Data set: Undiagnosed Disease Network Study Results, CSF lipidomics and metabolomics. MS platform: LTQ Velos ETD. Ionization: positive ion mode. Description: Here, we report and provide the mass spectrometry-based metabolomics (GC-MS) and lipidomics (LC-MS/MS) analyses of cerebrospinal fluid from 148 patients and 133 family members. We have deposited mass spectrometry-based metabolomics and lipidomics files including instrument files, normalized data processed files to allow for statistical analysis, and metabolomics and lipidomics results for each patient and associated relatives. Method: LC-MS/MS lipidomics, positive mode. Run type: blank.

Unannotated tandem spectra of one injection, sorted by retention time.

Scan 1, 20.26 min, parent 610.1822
Ion m/z | RelativeIntensity
:--- | :---
147.065 | 5
149.045 | 14
221.084 | 32
239.095 | 9
266.999 | 12
281.051 | 20
285.009 | 19
299.061 | 12
344.977 | 3
355.070 | 100
400.984 | 16
415.036 | 11
418.995 | 4

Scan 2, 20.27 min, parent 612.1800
Ion m/z | RelativeIntensity
:--- | :---
147.065 | 7
149.045 | 20
151.042 | 4
221.084 | 37
222.084 | 10
223.080 | 14
239.095 | 10
266.999 | 11
267.999 | 5
268.995 | 8
281.051 | 19
282.051 | 7
283.048 | 13
285.009 | 19
286.009 | 8
287.006 | 12
299.061 | 12
300.062 | 4
301.059 | 8
355.069 | 63
356.070 | 40
357.067 | 100
400.984 | 6
401.985 | 6
402.982 | 19
417.034 | 12
420.992 | 5
491.052 | 5

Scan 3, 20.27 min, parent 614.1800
Ion m/z | RelativeIntensity
:--- | :---
147.066 | 7
149.045 | 19
151.041 | 10
221.084 | 26
222.084 | 13
223.081 | 27
239.095 | 7
241.091 | 7
268.996 | 10
281.050 | 9
282.052 | 7
283.048 | 21
284.047 | 7
285.009 | 9
287.006 | 17
289.001 | 7
301.058 | 15
355.069 | 21
356.070 | 31
357.067 | 100
358.067 | 48
359.065 | 57
402.982 | 11
403.981 | 9
404.979 | 13
417.032 | 7
419.032 | 9
596.396 | 7

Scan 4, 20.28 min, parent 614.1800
Ion m/z | RelativeIntensity
:--- | :---
221.081 | 3
223.061 | 4
281.101 | 3
283.034 | 6
355.042 | 24
356.036 | 30
357.046 | 100
358.029 | 52
359.022 | 70
373.024 | 5
375.054 | 4
415.147 | 3
579.351 | 3
581.072 | 7
597.125 | 26

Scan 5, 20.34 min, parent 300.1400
Ion m/z | RelativeIntensity
:--- | :---
90.119 | 7
97.044 | 4
123.976 | 14
136.164 | 3
139.115 | 9
139.946 | 11
175.100 | 28
179.072 | 7
180.180 | 5
199.088 | 4
205.111 | 4
210.028 | 21
212.267 | 17
218.228 | 4
226.105 | 9
240.230 | 15
240.900 | 15
243.119 | 10
243.973 | 4
245.095 | 3
252.105 | 11
258.095 | 65
258.876 | 4
264.244 | 33
265.320 | 13
281.045 | 8
282.319 | 100
283.293 | 82

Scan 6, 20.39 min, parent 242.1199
Ion m/z | RelativeIntensity
:--- | :---
81.098 | 4
85.082 | 5
112.057 | 4
122.958 | 8
128.139 | 6
145.094 | 3
147.124 | 4
154.070 | 9
157.024 | 5
164.016 | 4
164.950 | 4
168.985 | 9
180.097 | 9
182.143 | 32
183.023 | 18
184.061 | 4
186.018 | 7
196.000 | 18
197.216 | 11
199.073 | 8
200.017 | 35
208.086 | 5
224.084 | 100
225.074 | 78

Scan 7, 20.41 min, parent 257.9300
Ion m/z | RelativeIntensity
:--- | :---
82.985 | 5
110.093 | 7
112.088 | 6
121.062 | 7
121.914 | 7
128.148 | 8
128.902 | 9
144.956 | 5
149.103 | 7
160.998 | 12
167.216 | 10
173.117 | 16
175.087 | 4
183.121 | 5
197.159 | 8
197.842 | 11
198.873 | 16
201.058 | 19
202.061 | 5
213.223 | 9
215.025 | 14
216.106 | 10
226.014 | 19
230.223 | 6
239.104 | 34
240.239 | 69
241.197 | 100
244.759 | 9

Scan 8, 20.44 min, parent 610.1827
Ion m/z | RelativeIntensity
:--- | :---
147.065 | 5
149.045 | 14
221.084 | 34
239.095 | 9
266.999 | 12
281.051 | 21
285.009 | 20
299.061 | 15
344.976 | 4
355.069 | 100
400.984 | 16
415.036 | 10
418.994 | 4

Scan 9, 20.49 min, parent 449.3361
Ion m/z | RelativeIntensity
:--- | :---
95.125 | 37
123.116 | 100
137.133 | 45
178.140 | 34
328.835 | 94
342.796 | 34
357.148 | 48
387.690 | 29
431.313 | 47
431.336 | 47

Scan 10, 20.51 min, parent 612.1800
Ion m/z | RelativeIntensity
:--- | :---
100.949 | 3
107.966 | 4
149.044 | 8
207.793 | 4
221.083 | 26
222.085 | 7
223.081 | 13
239.096 | 6
247.188 | 4
267.000 | 5
281.050 | 15
282.053 | 5
283.048 | 11
285.011 | 6
287.004 | 6
299.064 | 8
300.834 | 8
301.058 | 6
355.069 | 58
356.069 | 30
357.067 | 100
357.146 | 33
372.169 | 5
401.983 | 5
402.982 | 8
417.036 | 17
491.059 | 5
585.437 | 4

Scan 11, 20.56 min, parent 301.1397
Ion m/z | RelativeIntensity
:--- | :---
100.911 | 4
109.144 | 5
122.946 | 8
124.015 | 4
179.097 | 10
180.210 | 4
189.202 | 5
197.115 | 13
216.965 | 3
223.172 | 4
224.980 | 7
226.117 | 3
227.060 | 5
229.075 | 4
240.211 | 100
241.225 | 10
243.066 | 14
245.080 | 9
255.207 | 13
266.184 | 6
268.915 | 4
281.210 | 5
283.069 | 43
284.043 | 16

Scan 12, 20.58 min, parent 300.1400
Ion m/z | RelativeIntensity
:--- | :---
90.026 | 5
106.110 | 6
107.107 | 5
114.024 | 12
128.037 | 23
139.926 | 3
150.932 | 12
152.083 | 28
153.952 | 6
159.094 | 6
160.087 | 7
169.187 | 19
183.205 | 14
199.068 | 6
209.162 | 5
212.151 | 13
215.192 | 8
237.118 | 16
239.135 | 14
241.092 | 25
245.227 | 6
257.226 | 4
259.208 | 4
264.210 | 16
269.968 | 4
277.115 | 5
282.279 | 100
283.325 | 73

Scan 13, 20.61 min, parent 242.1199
Ion m/z | RelativeIntensity
:--- | :---
60.088 | 5
97.104 | 11
98.137 | 6
111.115 | 4
131.057 | 4
141.182 | 4
142.183 | 6
150.018 | 5
156.098 | 5
156.996 | 10
173.049 | 16
174.102 | 4
178.192 | 5
179.096 | 5
182.065 | 100
183.127 | 17
184.026 | 10
184.925 | 5
195.147 | 11
196.190 | 22
197.116 | 8
198.087 | 7
200.101 | 29
207.131 | 5
214.073 | 9
215.193 | 6
224.139 | 91
225.206 | 36

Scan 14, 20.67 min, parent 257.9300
Ion m/z | RelativeIntensity
:--- | :---
97.045 | 10
98.080 | 5
101.123 | 6
126.164 | 4
128.088 | 7
143.073 | 7
154.056 | 6
158.045 | 8
193.244 | 4
197.116 | 26
198.153 | 11
199.192 | 21
200.049 | 7
202.179 | 9
205.071 | 4
209.246 | 4
212.108 | 7
213.210 | 7
215.222 | 12
222.278 | 8
223.277 | 17
224.214 | 4
229.218 | 6
230.158 | 4
239.162 | 41
240.269 | 61
241.159 | 100
241.989 | 8

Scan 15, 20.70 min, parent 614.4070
Ion m/z | RelativeIntensity
:--- | :---
357.193 | 7
415.199 | 33
528.557 | 9
529.219 | 14
530.052 | 8
554.320 | 10
578.215 | 10
579.395 | 23
584.479 | 9
595.526 | 11
596.455 | 38
597.426 | 100

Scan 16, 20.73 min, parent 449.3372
Ion m/z | RelativeIntensity
:--- | :---
123.132 | 6
137.098 | 7
140.995 | 4
165.099 | 5
249.010 | 6
291.346 | 5
335.192 | 4
347.268 | 4
349.373 | 7
351.207 | 5
361.431 | 10
364.140 | 10
365.019 | 6
373.317 | 6
375.028 | 7
389.225 | 47
390.221 | 6
391.287 | 14
392.276 | 5
393.237 | 4
403.256 | 7
405.394 | 7
407.398 | 9
413.268 | 16
431.318 | 100
432.228 | 11
440.144 | 13
441.145 | 10

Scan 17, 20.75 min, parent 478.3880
Ion m/z | RelativeIntensity
:--- | :---
165.033 | 7
297.095 | 12
307.206 | 6
342.950 | 16
346.265 | 5
347.222 | 12
349.094 | 32
357.118 | 7
391.186 | 7
393.728 | 13
402.383 | 5
404.262 | 12
405.324 | 19
412.314 | 5
415.008 | 5
418.233 | 30
419.199 | 28
420.197 | 12
421.149 | 5
422.259 | 6
423.271 | 7
434.534 | 6
436.352 | 5
437.197 | 6
442.223 | 9
443.245 | 11
460.305 | 100
461.277 | 62

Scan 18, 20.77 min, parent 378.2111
Ion m/z | RelativeIntensity
:--- | :---
99.005 | 39
101.099 | 10
113.137 | 23
115.107 | 14
123.123 | 28
125.063 | 8
137.078 | 15
141.087 | 14
142.073 | 8
193.024 | 8
242.090 | 20
246.298 | 10
284.725 | 8
290.234 | 13
293.056 | 16
307.336 | 10
318.131 | 49
319.228 | 12
332.409 | 8
334.382 | 8
336.130 | 10
337.126 | 27
342.328 | 12
350.432 | 10
351.115 | 9
360.286 | 100
361.337 | 50
369.313 | 12

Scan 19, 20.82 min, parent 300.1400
Ion m/z | RelativeIntensity
:--- | :---
98.987 | 7
108.941 | 4
123.131 | 4
152.073 | 6
153.002 | 3
165.206 | 3
169.160 | 5
211.059 | 3
240.270 | 9
242.234 | 5
254.289 | 4
256.267 | 2
258.280 | 10
264.091 | 8
270.867 | 2
282.256 | 52
283.227 | 36
300.143 | 100

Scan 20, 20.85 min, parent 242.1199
Ion m/z | RelativeIntensity
:--- | :---
80.932 | 20
122.061 | 7
123.129 | 13
124.161 | 10
126.150 | 5
127.094 | 10
138.088 | 4
142.082 | 17
143.090 | 13
152.117 | 7
164.180 | 12
165.215 | 12
166.115 | 8
169.179 | 28
181.164 | 8
182.053 | 100
184.115 | 15
185.042 | 7
196.057 | 56
197.174 | 13
198.103 | 17
199.223 | 15
200.204 | 42
200.992 | 9
206.045 | 10
211.197 | 10
213.982 | 12
225.192 | 45

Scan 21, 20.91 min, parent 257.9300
Ion m/z | RelativeIntensity
:--- | :---
123.018 | 4
124.078 | 4
131.174 | 4
150.000 | 4
151.193 | 3
154.026 | 3
154.939 | 5
157.951 | 5
167.153 | 5
184.181 | 4
197.209 | 8
198.184 | 23
199.076 | 9
202.846 | 5
214.118 | 6
215.122 | 12
216.163 | 4
222.114 | 11
226.776 | 3
239.274 | 19
240.258 | 57
241.154 | 100

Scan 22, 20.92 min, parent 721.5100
Ion m/z | RelativeIntensity
:--- | :---
109.059 | 37
123.042 | 40
165.928 | 40
175.123 | 34
211.092 | 48
221.134 | 40
228.202 | 37
247.984 | 36
283.686 | 40
335.317 | 38
371.162 | 97
372.165 | 65
390.815 | 37
423.937 | 38
465.460 | 40
549.307 | 44
590.288 | 32
605.376 | 82
622.053 | 32
661.433 | 100
702.387 | 41

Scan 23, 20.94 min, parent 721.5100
Ion m/z | RelativeIntensity
:--- | :---
371.350 | 10
387.304 | 9
531.440 | 9
559.321 | 9
585.383 | 13
586.158 | 9
591.463 | 11
595.156 | 9
605.112 | 11
635.937 | 31
636.909 | 24
643.575 | 9
647.494 | 17
658.831 | 10
660.827 | 10
661.436 | 100
662.155 | 14
663.604 | 20
665.414 | 11
667.480 | 12
675.679 | 16
685.609 | 15
687.566 | 8
702.491 | 27
703.684 | 73
704.717 | 41
705.911 | 9
716.505 | 12

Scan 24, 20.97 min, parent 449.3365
Ion m/z | RelativeIntensity
:--- | :---
92.018 | 36
109.101 | 100
123.042 | 43
123.946 | 45
160.080 | 36
217.916 | 39
258.866 | 39
264.334 | 38
300.094 | 34
431.355 | 56

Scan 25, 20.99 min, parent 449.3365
Ion m/z | RelativeIntensity
:--- | :---
169.023 | 5
223.169 | 7
237.256 | 5
239.212 | 4
249.250 | 4
263.190 | 5
279.195 | 6
295.282 | 4
319.182 | 5
333.217 | 6
347.316 | 6
361.374 | 23
364.038 | 6
371.266 | 7
375.181 | 7
377.282 | 7
387.265 | 10
388.432 | 6
389.247 | 35
390.128 | 7
391.256 | 16
393.142 | 4
403.381 | 7
413.323 | 14
421.298 | 7
431.275 | 100
432.238 | 22
440.488 | 16

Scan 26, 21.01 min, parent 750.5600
Ion m/z | RelativeIntensity
:--- | :---
390.159 | 4
465.274 | 4
492.191 | 3
607.281 | 15
652.613 | 3
661.429 | 3
662.750 | 16
663.367 | 100
664.394 | 13
665.467 | 10
686.517 | 8
687.462 | 11
689.444 | 7
690.474 | 7
692.438 | 16
702.620 | 4
715.520 | 8
731.366 | 4
732.448 | 24
733.510 | 13
741.993 | 7

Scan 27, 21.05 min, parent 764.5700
Ion m/z | RelativeIntensity
:--- | :---
102.127 | 100

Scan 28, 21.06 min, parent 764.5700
Ion m/z | RelativeIntensity
:--- | :---
389.417 | 6
416.170 | 7
491.393 | 9
562.563 | 6
578.411 | 6
588.661 | 8
628.171 | 12
628.993 | 6
631.331 | 6
634.263 | 9
646.724 | 5
648.494 | 5
663.481 | 10
679.301 | 12
690.815 | 6
704.000 | 19
704.665 | 17
705.390 | 8
706.395 | 42
707.592 | 6
713.734 | 7
728.342 | 17
729.761 | 25
737.831 | 12
745.550 | 38
746.544 | 100
747.455 | 97
748.477 | 22

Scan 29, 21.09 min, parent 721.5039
Ion m/z | RelativeIntensity
:--- | :---
327.176 | 25
343.113 | 18
393.249 | 17
401.426 | 15
403.387 | 14
483.340 | 21
517.475 | 19
531.058 | 31
546.672 | 20
586.322 | 22
591.437 | 20
603.134 | 22
619.519 | 16
635.926 | 65
637.276 | 13
638.362 | 15
650.429 | 15
661.424 | 100
662.286 | 39
663.689 | 16
675.648 | 22
679.698 | 16
685.523 | 34
689.364 | 26
696.073 | 24
703.556 | 62
704.714 | 32
712.678 | 51

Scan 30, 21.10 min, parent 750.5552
Ion m/z | RelativeIntensity
:--- | :---
245.981 | 6
277.099 | 16
327.067 | 9
353.045 | 10
369.364 | 8
495.170 | 6
501.666 | 8
522.377 | 9
546.729 | 9
588.011 | 5
607.338 | 17
623.298 | 10
627.655 | 8
651.355 | 10
652.488 | 12
662.495 | 10
663.390 | 100
687.570 | 11
690.488 | 25
691.411 | 8
696.896 | 7
706.356 | 6
714.487 | 6
715.577 | 11
731.835 | 9
732.487 | 21
733.578 | 22
750.548 | 53

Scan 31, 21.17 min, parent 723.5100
Ion m/z | RelativeIntensity
:--- | :---
285.195 | 9
309.326 | 8
335.195 | 9
405.107 | 12
417.044 | 8
491.056 | 11
535.354 | 9
550.901 | 14
559.666 | 9
577.453 | 10
588.131 | 9
593.378 | 13
637.686 | 20
638.800 | 31
641.290 | 8
647.622 | 9
649.268 | 29
662.325 | 32
663.477 | 72
664.517 | 100
665.435 | 16
679.412 | 8
680.523 | 11
688.817 | 10
693.382 | 11
704.817 | 24
705.525 | 74
706.391 | 87

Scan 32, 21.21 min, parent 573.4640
Ion m/z | RelativeIntensity
:--- | :---
123.042 | 27
123.116 | 28
554.349 | 100
555.358 | 34

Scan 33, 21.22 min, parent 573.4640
Ion m/z | RelativeIntensity
:--- | :---
284.985 | 7
296.912 | 8
300.225 | 8
329.193 | 7
357.177 | 9
369.145 | 10
371.241 | 8
383.238 | 18
384.300 | 14
441.258 | 8
443.294 | 13
468.346 | 10
485.285 | 14
487.913 | 15
489.119 | 13
497.100 | 10
499.294 | 14
513.161 | 29
514.186 | 11
515.404 | 27
516.102 | 9
530.780 | 8
538.411 | 9
541.202 | 9
554.319 | 22
555.398 | 100
556.411 | 52
564.347 | 26

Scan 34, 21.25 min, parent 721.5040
Ion m/z | RelativeIntensity
:--- | :---
311.181 | 13
375.253 | 10
385.361 | 9
387.183 | 9
441.447 | 10
456.202 | 11
463.380 | 10
479.449 | 11
500.308 | 13
503.350 | 10
563.383 | 16
574.421 | 10
591.339 | 13
598.294 | 10
619.428 | 9
621.617 | 11
636.503 | 30
661.296 | 76
662.345 | 17
663.570 | 16
673.491 | 8
675.612 | 10
685.655 | 11
694.602 | 20
702.556 | 45
703.597 | 100
704.528 | 58
707.303 | 10

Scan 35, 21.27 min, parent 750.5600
Ion m/z | RelativeIntensity
:--- | :---
283.173 | 11
447.444 | 15
453.278 | 9
494.300 | 9
599.667 | 12
606.641 | 13
629.455 | 12
632.400 | 16
662.402 | 25
663.404 | 100
664.417 | 12
665.259 | 65
666.093 | 16
674.620 | 13
676.256 | 11
682.329 | 15
687.292 | 17
689.634 | 12
690.419 | 34
692.286 | 51
704.569 | 16
706.592 | 11
714.500 | 16
715.554 | 19
725.839 | 12
731.794 | 32
732.513 | 86
733.583 | 62

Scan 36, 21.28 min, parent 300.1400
Ion m/z | RelativeIntensity
:--- | :---
81.086 | 6
97.919 | 6
106.054 | 5
124.167 | 3
133.050 | 9
138.998 | 9
156.060 | 6
196.179 | 10
201.180 | 10
212.042 | 23
219.111 | 14
222.152 | 10
223.186 | 8
226.183 | 6
228.100 | 7
232.128 | 19
237.119 | 22
239.788 | 34
241.052 | 20
245.093 | 16
283.305 | 100

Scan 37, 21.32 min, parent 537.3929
Ion m/z | RelativeIntensity
:--- | :---
253.258 | 3
281.274 | 100
282.270 | 20
299.274 | 29
309.359 | 5
477.210 | 8
518.850 | 5
519.483 | 18
520.246 | 11
528.531 | 5

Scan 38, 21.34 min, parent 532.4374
Ion m/z | RelativeIntensity
:--- | :---
273.201 | 5
274.301 | 6
292.349 | 3
345.287 | 14
346.313 | 16
349.323 | 3
369.162 | 3
447.021 | 4
448.043 | 4
472.132 | 10
473.273 | 6
474.315 | 5
475.191 | 3
496.367 | 5
497.288 | 4
514.284 | 37
515.331 | 100

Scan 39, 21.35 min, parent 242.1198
Ion m/z | RelativeIntensity
:--- | :---
88.083 | 10
101.078 | 13
110.077 | 5
140.083 | 6
141.056 | 4
142.077 | 6
145.113 | 4
149.862 | 11
152.182 | 9
153.913 | 6
160.056 | 12
164.110 | 5
168.160 | 4
169.126 | 21
180.974 | 13
182.054 | 68
183.077 | 27
183.925 | 7
185.165 | 5
196.090 | 22
200.198 | 26
200.921 | 6
206.132 | 22
207.107 | 4
214.250 | 13
223.116 | 12
224.084 | 100
225.169 | 36

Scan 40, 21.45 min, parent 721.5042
Ion m/z | RelativeIntensity
:--- | :---
240.914 | 11
371.221 | 11
387.262 | 8
388.207 | 9
419.233 | 10
459.276 | 12
559.735 | 9
563.473 | 9
585.057 | 9
591.344 | 11
613.502 | 9
633.473 | 8
635.906 | 24
636.690 | 30
643.401 | 13
647.558 | 19
661.347 | 53
662.437 | 10
663.356 | 18
665.141 | 10
675.593 | 12
679.820 | 8
685.504 | 15
686.765 | 8
694.576 | 29
702.730 | 35
703.539 | 100
704.476 | 44

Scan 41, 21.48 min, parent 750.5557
Ion m/z | RelativeIntensity
:--- | :---
283.166 | 9
455.278 | 8
559.975 | 8
578.330 | 9
604.204 | 7
607.406 | 6
614.200 | 10
620.237 | 10
636.420 | 6
663.384 | 100
665.023 | 31
665.817 | 14
672.662 | 7
673.446 | 8
682.816 | 7
686.547 | 13
687.466 | 8
689.575 | 13
690.509 | 19
691.710 | 12
692.471 | 20
704.305 | 29
713.868 | 7
714.676 | 15
715.640 | 10
731.747 | 21
732.585 | 73
733.536 | 35

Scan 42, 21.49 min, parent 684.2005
Ion m/z | RelativeIntensity
:--- | :---
147.065 | 9
149.045 | 26
167.055 | 3
207.032 | 10
221.084 | 46
223.063 | 6
225.043 | 26
239.095 | 12
266.999 | 10
281.051 | 19
285.009 | 16
295.103 | 3
299.061 | 12
341.017 | 100
355.069 | 64
359.028 | 66
400.984 | 16
415.036 | 4
418.994 | 4
429.088 | 41
475.002 | 8

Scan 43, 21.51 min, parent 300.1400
Ion m/z | RelativeIntensity
:--- | :---
88.936 | 7
97.075 | 7
111.916 | 7
122.838 | 33
136.903 | 16
141.174 | 9
152.082 | 10
156.138 | 42
164.855 | 8
168.157 | 18
177.182 | 17
180.078 | 8
197.152 | 9
208.086 | 6
210.998 | 24
214.945 | 22
222.991 | 9
239.903 | 5
241.228 | 25
242.986 | 11
244.269 | 13
254.207 | 20
257.126 | 21
264.088 | 29
264.994 | 18
269.213 | 16
282.081 | 57
283.184 | 100

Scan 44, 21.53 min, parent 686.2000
Ion m/z | RelativeIntensity
:--- | :---
147.066 | 11
149.045 | 34
207.032 | 13
221.084 | 64
222.085 | 17
223.080 | 20
225.043 | 30
227.039 | 9
239.095 | 18
281.051 | 20
283.048 | 11
285.009 | 12
299.062 | 12
341.017 | 81
342.018 | 43
343.015 | 86
355.070 | 68
356.070 | 39
357.067 | 78
359.028 | 54
360.029 | 29
361.026 | 56
400.984 | 8
402.982 | 16
429.088 | 45
430.089 | 36
431.086 | 100
477.001 | 14

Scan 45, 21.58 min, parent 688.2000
Ion m/z | RelativeIntensity
:--- | :---
149.045 | 35
151.041 | 16
221.084 | 42
222.084 | 16
223.081 | 33
225.043 | 25
226.043 | 12
227.039 | 17
283.048 | 13
287.008 | 14
341.017 | 30
342.018 | 39
343.015 | 100
344.015 | 44
345.013 | 39
355.069 | 17
356.070 | 23
357.067 | 60
358.067 | 27
359.059 | 27
360.028 | 24
361.026 | 62
362.025 | 24
363.026 | 24
402.980 | 12
431.086 | 28
432.088 | 19
433.086 | 22

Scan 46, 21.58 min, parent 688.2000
Ion m/z | RelativeIntensity
:--- | :---
223.165 | 3
341.019 | 6
342.020 | 6
343.039 | 21
344.029 | 7
345.080 | 7
355.043 | 4
356.126 | 8
357.077 | 23
358.143 | 12
359.131 | 11
360.706 | 5
429.076 | 16
430.157 | 33
431.083 | 100
432.072 | 66
433.070 | 99
602.919 | 4
669.583 | 7
670.581 | 10
671.414 | 10

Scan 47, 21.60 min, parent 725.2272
Ion m/z | RelativeIntensity
:--- | :---
199.085 | 7
313.238 | 7
581.358 | 8
589.161 | 10
590.092 | 10
593.750 | 9
595.283 | 25
609.430 | 8
610.787 | 9
627.604 | 12
639.485 | 23
640.268 | 22
641.086 | 15
664.646 | 10
665.598 | 22
666.335 | 14
667.409 | 15
679.477 | 9
681.579 | 14
689.552 | 15
690.539 | 20
695.350 | 8
696.433 | 12
698.292 | 9
706.738 | 51
707.551 | 100
708.576 | 43
716.828 | 36

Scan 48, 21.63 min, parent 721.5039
Ion m/z | RelativeIntensity
:--- | :---
235.061 | 13
387.180 | 16
433.341 | 8
531.372 | 14
535.539 | 11
585.459 | 15
586.180 | 11
591.171 | 16
595.363 | 11
603.681 | 9
633.466 | 15
636.355 | 47
643.529 | 10
647.471 | 9
661.312 | 76
662.300 | 11
663.419 | 28
665.482 | 11
667.280 | 9
668.657 | 11
675.588 | 10
685.686 | 19
689.719 | 11
694.602 | 14
699.316 | 14
702.514 | 22
703.553 | 100
704.724 | 34

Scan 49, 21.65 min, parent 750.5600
Ion m/z | RelativeIntensity
:--- | :---
395.116 | 10
562.268 | 9
603.437 | 11
606.199 | 10
614.510 | 14
620.501 | 14
644.517 | 11
652.522 | 13
655.618 | 12
662.698 | 9
663.390 | 100
665.087 | 94
666.062 | 13
674.548 | 13
676.573 | 16
687.387 | 20
689.285 | 20
690.411 | 26
692.156 | 35
692.943 | 9
704.278 | 10
714.500 | 12
715.486 | 44
720.625 | 9
727.252 | 9
731.682 | 21
732.522 | 72
733.580 | 60

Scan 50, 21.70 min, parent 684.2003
Ion m/z | RelativeIntensity
:--- | :---
147.065 | 11
149.045 | 26
207.032 | 12
221.084 | 44
223.063 | 6
225.042 | 25
239.095 | 13
266.998 | 9
281.051 | 17
285.009 | 15
295.103 | 3
299.061 | 11
341.017 | 100
355.069 | 67
359.028 | 65
400.984 | 17
415.035 | 3
418.993 | 5
429.088 | 37
475.002 | 7

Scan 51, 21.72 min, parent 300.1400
Ion m/z | RelativeIntensity
:--- | :---
88.958 | 15
114.054 | 24
140.113 | 6
156.103 | 5
167.989 | 4
184.215 | 12
189.051 | 4
195.104 | 7
198.201 | 7
204.183 | 8
212.020 | 20
214.930 | 12
223.106 | 8
226.129 | 16
237.111 | 5
240.138 | 68
241.187 | 40
242.239 | 22
244.972 | 25
258.104 | 9
259.039 | 7
264.144 | 17
265.199 | 16
277.198 | 27
280.170 | 37
283.259 | 100
285.198 | 11
